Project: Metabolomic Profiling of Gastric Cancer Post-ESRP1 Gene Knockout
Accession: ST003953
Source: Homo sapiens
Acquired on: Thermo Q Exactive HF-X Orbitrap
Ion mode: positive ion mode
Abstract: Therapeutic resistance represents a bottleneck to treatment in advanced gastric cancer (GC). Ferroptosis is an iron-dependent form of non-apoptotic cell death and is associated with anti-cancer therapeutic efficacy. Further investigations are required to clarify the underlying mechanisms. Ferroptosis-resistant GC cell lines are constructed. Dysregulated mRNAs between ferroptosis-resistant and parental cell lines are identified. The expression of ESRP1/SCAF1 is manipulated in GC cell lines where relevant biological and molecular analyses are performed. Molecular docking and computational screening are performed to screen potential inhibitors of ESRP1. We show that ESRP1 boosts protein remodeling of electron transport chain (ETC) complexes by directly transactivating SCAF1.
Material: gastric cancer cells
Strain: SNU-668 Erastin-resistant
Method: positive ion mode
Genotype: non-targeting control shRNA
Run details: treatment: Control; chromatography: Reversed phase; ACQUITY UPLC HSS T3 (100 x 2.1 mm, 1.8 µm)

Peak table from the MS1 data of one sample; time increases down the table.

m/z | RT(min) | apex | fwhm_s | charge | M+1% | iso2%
87.0938 | 1.08 | 1.2e6 | 12 | - | - | -
101.0963 | 1.08 | 8.6e5 | 5 | - | - | -
179.9904 | 1.09 | 1.2e6 | 18 | - | - | -
305.0971 | 1.09 | 7.8e5 | 5 | - | - | -
85.0782 | 1.09 | 7.5e5 | 16 | - | - | -
327.0788 | 1.10 | 8.4e5 | 6 | - | - | -
170.0212 | 1.10 | 8.8e5 | 7 | - | - | -
154.0472 | 1.11 | 2.8e6 | 15 | - | - | -
132.1053 | 1.12 | 1.3e7 | 3 | - | - | -
132.1090 | 1.12 | 5.5e6 | 4 | - | - | -
218.0870 | 1.12 | 9.2e5 | 10 | - | - | -
132.1137 | 1.14 | 2.2e6 | 4 | - | - | -
125.1122 | 1.15 | 1.8e6 | 5 | - | - | -
128.0192 | 1.16 | 7.7e6 | 10 | - | - | -
233.1127 | 1.17 | 2.0e6 | 9 | - | - | -
82.5375 | 1.18 | 4.6e6 | 7 | - | - | -
119.0855 | 1.18 | 3.6e6 | 13 | - | - | -
112.8959 | 1.18 | 1.5e6 | 14 | - | - | -
200.0764 | 1.18 | 1.2e6 | 10 | - | - | -
154.0836 | 1.19 | 6.9e6 | 11 | - | - | -
170.0576 | 1.19 | 1.1e6 | 10 | - | - | -
132.1290 | 1.20 | 4.4e6 | 4 | 1 | 9 | -
176.0655 | 1.20 | 2.9e6 | 6 | - | - | -
192.0394 | 1.20 | 1.3e6 | 7 | - | - | -
104.1072 | 1.21 | 9.7e6 | 7 | - | - | -
132.1120 | 1.21 | 1.5e6 | 4 | - | - | -
135.0028 | 1.21 | 8.6e5 | 8 | - | - | -
88.0761 | 1.23 | 5.6e6 | 5 | - | - | -
84.0844 | 1.23 | 8.9e5 | 6 | - | - | -
303.1655 | 1.23 | 8.0e5 | 7 | - | - | -
180.9037 | 1.25 | 1.2e6 | 14 | - | - | -
194.1174 | 1.27 | 1.9e6 | 7 | - | - | -
104.1072 | 1.28 | 1.2e7 | 23 | - | - | -
82.0656 | 1.28 | 9.6e6 | 16 | - | - | -
111.1170 | 1.28 | 2.3e6 | 44 | - | - | -
119.0856 | 1.29 | 3.3e6 | 5 | - | - | -
102.1280 | 1.29 | 2.7e6 | 20 | - | - | -
88.0761 | 1.31 | 6.2e6 | 8 | - | - | -
121.0648 | 1.31 | 5.5e6 | 7 | - | - | -
116.0707 | 1.31 | 1.2e7 | 6 | - | - | -
